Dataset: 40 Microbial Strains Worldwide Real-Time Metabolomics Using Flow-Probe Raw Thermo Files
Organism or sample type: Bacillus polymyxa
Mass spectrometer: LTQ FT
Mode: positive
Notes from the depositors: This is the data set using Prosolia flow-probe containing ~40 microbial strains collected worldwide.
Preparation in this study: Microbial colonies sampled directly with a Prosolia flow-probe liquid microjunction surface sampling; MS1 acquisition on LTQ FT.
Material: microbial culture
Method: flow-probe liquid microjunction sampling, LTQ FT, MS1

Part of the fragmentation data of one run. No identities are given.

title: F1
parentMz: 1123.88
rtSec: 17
mass_to_charge: [1106.5802, 1095.5848, 1105.5426, 1096.6632, 1093.5565, 1107.6492, 1094.5950, 1079.6138, 1078.6611, 1104.5729, 1012.6411, 1080.6169]
i: [100, 91, 85, 50, 28, 27, 16, 15, 9, 8, 6, 4]

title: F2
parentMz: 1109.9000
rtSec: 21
mass_to_charge: [1091.6334, 1080.6184, 1090.6575, 1081.6403, 1092.6080, 1082.5747, 1079.5713, 1093.5566, 1078.6960, 1064.6349, 1065.6936, 1063.6099, 1066.6068]
i: [100, 67, 66, 63, 61, 31, 21, 21, 17, 13, 9, 7, 4]

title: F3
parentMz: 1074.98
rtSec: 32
mass_to_charge: [830.4481, 723.3984, 1056.5958, 831.4543, 724.4811, 961.5525, 1057.7029, 1046.6509, 1002.7659, 962.6494, 479.3111, 1047.6783, 1003.8046, 1055.6036, 976.5516, 1039.6400, 708.5717, 829.5297]
i: [100, 68, 45, 37, 21, 21, 19, 12, 12, 10, 8, 7, 7, 7, 6, 5, 5, 5]

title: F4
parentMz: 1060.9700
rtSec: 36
mass_to_charge: [815.5521, 708.4735, 816.4868, 1041.7211, 707.4807, 723.4885, 1042.6720, 814.5189, 946.5624, 709.5023, 817.5794, 1043.6924, 947.6368, 1031.7788, 830.5352, 987.7586, 463.3640, 988.6846]
i: [100, 73, 72, 44, 43, 40, 37, 32, 26, 25, 22, 21, 18, 14, 14, 12, 12, 11]

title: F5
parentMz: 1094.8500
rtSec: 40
mass_to_charge: [1076.6381, 1075.6185, 1065.6157, 1077.5951, 1066.7656, 1063.6405, 1064.6178, 1067.6681, 1078.5608, 1049.6536, 1050.5924]
i: [100, 77, 74, 48, 33, 14, 13, 12, 11, 8, 6]

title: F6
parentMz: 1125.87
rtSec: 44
mass_to_charge: [1107.5955, 1096.6631, 1106.6149, 1108.6447, 1097.6887, 1094.6855, 1080.6323, 1095.7129, 1109.7340, 1098.5874]
i: [100, 95, 81, 44, 36, 16, 11, 10, 10, 6]

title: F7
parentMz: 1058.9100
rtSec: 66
mass_to_charge: [814.4919, 707.4562, 815.5544, 1040.6024, 945.5880, 708.5474, 463.2436, 946.7048, 986.6780, 1030.7662, 1041.7335, 594.4952, 987.7855, 1031.7532, 742.6703, 960.6799, 464.3279, 391.4223]
i: [100, 83, 36, 26, 25, 25, 21, 16, 16, 13, 12, 8, 8, 7, 6, 5, 3, 3]

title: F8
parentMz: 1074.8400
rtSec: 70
mass_to_charge: [830.4534, 723.5067, 1056.5636, 831.5615, 1057.7202, 961.6649, 724.5087, 1046.6849, 962.6388, 1002.7720, 479.3211, 708.5494, 1003.7414, 829.5773, 1039.5240, 943.4890, 610.3235, 732.5444]
i: [100, 67, 64, 41, 28, 22, 19, 14, 11, 9, 8, 6, 5, 5, 5, 4, 4, 3]

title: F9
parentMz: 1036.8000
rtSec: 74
mass_to_charge: [685.3806, 1018.5162, 923.4529, 905.5190, 667.3993, 877.4288, 596.3661, 441.3148, 554.3980, 695.3599]
i: [100, 51, 17, 13, 9, 8, 6, 6, 5, 5]

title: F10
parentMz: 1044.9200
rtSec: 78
mass_to_charge: [800.4604, 707.4366, 801.5990, 1026.6417, 931.6375, 814.5593, 463.4140, 693.5046, 708.5305, 932.7123, 1027.6572, 1016.7311, 972.8011, 594.4370, 815.6302, 973.7974, 694.5394, 945.5974]
i: [100, 94, 36, 35, 31, 26, 23, 21, 20, 15, 13, 12, 12, 12, 11, 9, 7, 7]

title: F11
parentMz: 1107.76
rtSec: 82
mass_to_charge: [1090.6403, 1089.6313, 1079.6121, 1080.7334, 1091.6255, 1077.6949, 1078.6273, 1063.7192, 1062.6912, 996.5898, 1064.6334]
i: [100, 84, 81, 34, 28, 25, 11, 9, 7, 4, 4]

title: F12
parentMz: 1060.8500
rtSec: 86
mass_to_charge: [815.5486, 708.4744, 816.5178, 1042.6691, 707.4552, 1041.6876, 723.5298, 946.6014, 814.5529, 709.5311, 947.6005, 817.5938, 830.4949, 1043.7092, 1032.7234, 988.8071, 987.8816, 464.3702]
i: [100, 81, 74, 43, 39, 35, 27, 24, 24, 22, 21, 20, 13, 12, 12, 12, 11, 9]

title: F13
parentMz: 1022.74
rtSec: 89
mass_to_charge: [685.4471, 1004.5637, 671.4448, 891.4694, 863.3580, 794.4461, 667.5423, 778.4630, 909.5865, 1005.6825, 441.2332, 582.4962]
i: [100, 77, 34, 13, 12, 8, 6, 6, 6, 4, 4, 4]

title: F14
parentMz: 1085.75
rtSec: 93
mass_to_charge: [1068.4624, 1051.5518, 1067.5472, 1050.4810, 1034.4279, 1066.6000, 1069.5059]
i: [100, 51, 13, 11, 8, 7, 4]

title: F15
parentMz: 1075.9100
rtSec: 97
mass_to_charge: [830.5316, 723.4804, 831.5206, 1056.6499, 1057.7042, 724.5171, 1058.6277, 832.5189, 961.6320, 1046.8131, 1002.7236, 962.7253, 479.3675, 1047.6420, 725.5374, 1003.7563]
i: [100, 75, 37, 26, 24, 16, 14, 13, 10, 9, 8, 8, 8, 7, 6, 6]

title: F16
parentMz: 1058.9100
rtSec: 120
mass_to_charge: [814.4630, 707.4377, 815.5221, 1040.6826, 945.6871, 708.5494, 463.3462, 1041.7302, 946.7081, 986.7667, 1030.8124, 594.4443, 1031.7986, 987.7783, 742.6270, 391.3525, 960.9131]
i: [100, 93, 39, 27, 26, 24, 21, 16, 14, 14, 11, 11, 9, 8, 7, 4, 3]

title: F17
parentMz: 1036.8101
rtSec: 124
mass_to_charge: [685.3864, 1018.6091, 905.5093, 923.4958, 877.4733, 596.3091, 667.3892, 695.4436, 441.1414, 808.5135, 792.4319, 554.3208, 536.2130, 677.3658, 578.2781]
i: [100, 55, 17, 17, 10, 9, 8, 7, 6, 6, 5, 5, 4, 4, 3]

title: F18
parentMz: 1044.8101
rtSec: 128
mass_to_charge: [800.4605, 707.5655, 801.5718, 463.3554, 1026.7092, 931.6105, 693.4806, 814.5599, 708.5784, 1016.7277, 1027.7303, 972.8876, 932.6183, 815.5493, 1017.7510, 594.4484, 946.6468, 694.4946]
i: [100, 92, 38, 30, 27, 26, 26, 24, 20, 18, 17, 16, 14, 9, 9, 9, 8, 5]

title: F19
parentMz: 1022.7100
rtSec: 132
mass_to_charge: [685.4424, 1004.5868, 671.4407, 891.5437, 909.5534, 863.5428, 441.3698, 582.3212, 667.5001, 554.3654, 681.3990]
i: [100, 63, 35, 16, 16, 12, 11, 7, 7, 6, 5]

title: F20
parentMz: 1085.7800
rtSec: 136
mass_to_charge: [1068.4855, 1051.4434, 1067.6066, 1050.5298, 1034.5282, 1066.6807]
i: [100, 50, 14, 12, 6, 6]

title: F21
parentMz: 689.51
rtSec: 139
mass_to_charge: [509.1390, 629.3316, 527.2387, 630.3172, 510.2289, 671.3343, 528.1870, 347.0967]
i: [100, 69, 39, 18, 17, 16, 7, 5]

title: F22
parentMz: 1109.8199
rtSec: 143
mass_to_charge: [1091.6364, 1080.6183, 1090.6266, 1092.6188, 1081.6217, 1082.6663, 1078.6826, 1079.6426, 1093.6525, 1064.7341, 1065.6338, 1063.6387, 1044.6809]
i: [100, 69, 68, 62, 56, 27, 19, 18, 15, 12, 9, 5, 3]

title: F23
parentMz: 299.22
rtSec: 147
mass_to_charge: [281.1221, 208.0326, 226.1431, 271.0984, 282.1287, 211.0564, 280.1818]
i: [100, 40, 36, 30, 24, 22, 4]

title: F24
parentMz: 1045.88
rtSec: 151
mass_to_charge: [707.4337, 800.5427, 801.5766, 708.5339, 693.4926, 814.5317, 463.3110, 1026.6614, 1016.7968, 1027.6531, 931.5946, 972.7829, 815.5391, 932.5577, 694.3847, 802.5349, 1028.7402, 945.6600]
i: [100, 98, 36, 31, 27, 26, 24, 20, 19, 19, 13, 12, 11, 11, 10, 9, 9, 7]

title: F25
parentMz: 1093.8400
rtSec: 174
mass_to_charge: [1076.5858, 1065.6097, 1075.5928, 1066.7015, 1077.6914, 1063.5986, 1064.6714, 1049.5957, 1048.6310]
i: [100, 70, 67, 26, 25, 16, 9, 6, 5]

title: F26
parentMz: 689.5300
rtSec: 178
mass_to_charge: [509.1409, 629.2893, 527.2639, 510.3042, 671.3665, 630.3228, 365.2285, 528.2274, 347.1470]
i: [100, 71, 37, 16, 15, 11, 7, 7, 6]

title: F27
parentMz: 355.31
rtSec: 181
mass_to_charge: [266.9629, 284.8409, 268.0211, 285.9467, 339.1067, 268.9744, 338.3128, 336.2733]
i: [100, 89, 24, 22, 8, 5, 3, 3]

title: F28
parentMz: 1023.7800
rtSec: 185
mass_to_charge: [685.4890, 1004.6338, 1005.5691, 671.4260, 686.4816, 891.5538, 909.5068, 910.5441, 582.0931, 987.6803, 667.3171, 441.4119]
i: [100, 51, 27, 22, 21, 16, 15, 9, 6, 4, 3, 3]

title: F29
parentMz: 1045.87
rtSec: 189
mass_to_charge: [707.5524, 800.4549, 801.5630, 708.5156, 693.5470, 463.3658, 814.5791, 1026.7522, 931.6104, 1027.7098, 815.6393, 932.6281, 946.7008, 972.7781, 709.4000, 1016.8203, 973.8085, 802.5402]
i: [100, 97, 43, 33, 27, 24, 24, 24, 18, 13, 12, 11, 10, 10, 10, 8, 8, 8]

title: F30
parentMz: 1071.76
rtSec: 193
mass_to_charge: [1054.5597, 1037.5211, 707.4820, 1053.4900, 959.7646, 828.6326]
i: [100, 49, 13, 11, 8, 6]

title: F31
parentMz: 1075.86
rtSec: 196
mass_to_charge: [830.5634, 723.4861, 831.5737, 1056.7465, 1057.6803, 724.4664, 832.5566, 961.7429, 1046.7075, 1058.5245, 1003.7368, 962.7232]
i: [100, 73, 41, 34, 22, 21, 15, 13, 11, 10, 4, 4]

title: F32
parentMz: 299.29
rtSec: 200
mass_to_charge: [281.0863, 208.0511, 226.0907, 271.1339, 211.1462, 282.1340, 283.0000]
i: [100, 36, 30, 30, 18, 6, 3]

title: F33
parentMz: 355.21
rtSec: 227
mass_to_charge: [266.9391, 284.8344, 285.8920, 267.9207, 339.0886, 268.9943]
i: [100, 99, 28, 22, 8, 6]

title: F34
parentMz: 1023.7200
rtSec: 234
mass_to_charge: [685.4025, 1004.5214, 1005.5056, 686.4124, 671.4688, 909.5328, 891.5283, 441.2225, 794.2252, 667.5939, 863.4944, 582.3174]
i: [100, 48, 29, 21, 19, 13, 11, 4, 4, 4, 4, 3]

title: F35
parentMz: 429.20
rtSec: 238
mass_to_charge: [341.0600, 342.0813, 411.7581, 359.8395, 359.1823, 410.1769, 411.1063, 412.3053, 406.7751, 420.2284]
i: [100, 26, 23, 19, 14, 9, 8, 5, 4, 3]

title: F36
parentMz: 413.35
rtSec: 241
mass_to_charge: [301.1964, 394.3176, 395.1979, 302.2262, 189.1344, 396.0909]
i: [100, 35, 28, 19, 7, 3]

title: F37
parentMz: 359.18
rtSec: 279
mass_to_charge: [340.2503, 341.1983, 269.9833, 288.0406, 286.9447, 342.1029, 179.9983, 268.0448]
i: [100, 62, 28, 23, 13, 11, 11, 6]

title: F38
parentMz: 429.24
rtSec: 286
mass_to_charge: [340.9391, 342.0529, 311.2627, 412.0089, 411.2322, 359.7612, 359.1455]
i: [100, 24, 22, 21, 18, 13, 10]

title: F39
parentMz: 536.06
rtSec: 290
mass_to_charge: [518.8206, 502.9992, 281.0901, 298.6848, 517.7204, 519.4901]
i: [100, 20, 19, 9, 6, 5]

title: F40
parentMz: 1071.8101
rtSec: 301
mass_to_charge: [1054.5486, 1037.5415, 1053.5829, 828.6865, 1036.4512]
i: [100, 52, 13, 8, 6]

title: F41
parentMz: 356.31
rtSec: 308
mass_to_charge: [266.9452, 284.8387, 267.9627, 285.9811, 268.9911, 286.9606, 339.0774, 340.0489, 338.1663]
i: [100, 93, 29, 29, 21, 17, 13, 4, 3]

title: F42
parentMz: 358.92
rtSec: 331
mass_to_charge: [340.3061, 341.2189, 270.0629, 287.0261, 269.0996, 180.0463, 288.1358, 288.9507, 342.2269, 268.0909]
i: [100, 97, 27, 27, 18, 12, 9, 9, 8, 4]

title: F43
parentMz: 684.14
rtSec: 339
mass_to_charge: [429.0125, 358.7861, 355.0526, 341.1855, 665.2544, 666.4091]
i: [100, 15, 14, 14, 9, 6]

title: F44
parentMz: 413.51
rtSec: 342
mass_to_charge: [301.1526, 396.3147, 302.1557, 395.2237, 394.3637, 189.0415]
i: [100, 16, 15, 14, 14, 6]

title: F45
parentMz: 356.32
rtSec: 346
mass_to_charge: [266.9348, 284.8323, 268.0303, 285.9088, 268.9531, 286.9087, 339.0990, 338.1786]
i: [100, 83, 24, 22, 16, 14, 5, 4]

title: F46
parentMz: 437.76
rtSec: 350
mass_to_charge: [429.2763, 428.7534, 420.2921, 429.8840, 419.1776, 421.0105, 277.1270]
i: [100, 76, 32, 15, 14, 10, 8]

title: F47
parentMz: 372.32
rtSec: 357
mass_to_charge: [354.9731, 356.0152, 357.0213, 283.1677, 353.1717, 354.0995, 259.0881, 300.7751, 254.1680]
i: [100, 68, 21, 11, 10, 10, 7, 5, 3]

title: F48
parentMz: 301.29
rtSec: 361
mass_to_charge: [283.0982, 284.1756, 257.0442, 226.1818]
i: [100, 49, 13, 5]

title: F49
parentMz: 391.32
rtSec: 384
mass_to_charge: [148.9852, 278.9789, 260.8641, 373.1425, 260.2586, 372.0908, 374.1815, 167.0471]
i: [100, 36, 26, 21, 16, 9, 9, 8]

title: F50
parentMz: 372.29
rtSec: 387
mass_to_charge: [355.0297, 356.0395, 357.1013, 259.0038, 354.2466, 283.2006, 353.2433]
i: [100, 60, 16, 11, 10, 8, 6]

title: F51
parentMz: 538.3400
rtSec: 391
mass_to_charge: [519.8826, 481.5529, 520.9687, 521.9634, 519.1451, 416.2697, 529.5862, 503.9523, 505.1346]
i: [100, 66, 55, 17, 11, 9, 7, 5, 4]

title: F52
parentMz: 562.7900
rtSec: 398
mass_to_charge: [554.0661, 553.3067, 545.8437, 545.0768, 544.2573, 554.9500, 552.5003]
i: [100, 98, 25, 17, 12, 7, 3]

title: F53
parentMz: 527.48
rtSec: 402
mass_to_charge: [347.1059, 365.1761, 467.1739, 509.3027, 510.4027, 348.1401, 508.4059]
i: [100, 53, 36, 15, 13, 12, 6]

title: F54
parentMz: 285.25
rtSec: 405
mass_to_charge: [268.9960, 269.9776, 267.0710, 268.0466]
i: [100, 13, 12, 9]

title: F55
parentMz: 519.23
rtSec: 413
mass_to_charge: [502.9717, 281.0986, 298.8250, 502.1347, 501.3636]
i: [100, 90, 35, 32, 3]

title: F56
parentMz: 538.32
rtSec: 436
mass_to_charge: [519.8083, 481.3871, 520.7427, 482.0730, 415.8450, 521.2706, 528.9419, 521.9941, 503.9561, 529.5493, 505.0441, 281.1719, 298.8653]
i: [100, 60, 47, 28, 19, 18, 17, 15, 14, 12, 11, 8, 5]

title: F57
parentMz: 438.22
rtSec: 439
mass_to_charge: [429.4492, 428.7257, 277.1889, 421.1740, 430.3133, 419.4961]
i: [100, 31, 6, 6, 5, 4]

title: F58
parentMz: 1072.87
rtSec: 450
mass_to_charge: [1054.5514, 1055.5848, 1037.4452, 1038.5018, 1053.7648, 828.6345, 707.5372]
i: [100, 46, 31, 20, 12, 12, 7]

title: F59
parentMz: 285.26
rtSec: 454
mass_to_charge: [268.9466, 267.1696, 269.9637, 268.1148, 226.0051]
i: [100, 14, 12, 10, 4]

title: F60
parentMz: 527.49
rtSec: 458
mass_to_charge: [347.1949, 365.2066, 467.2683, 509.2372, 508.1798, 468.2727]
i: [100, 48, 25, 22, 11, 3]
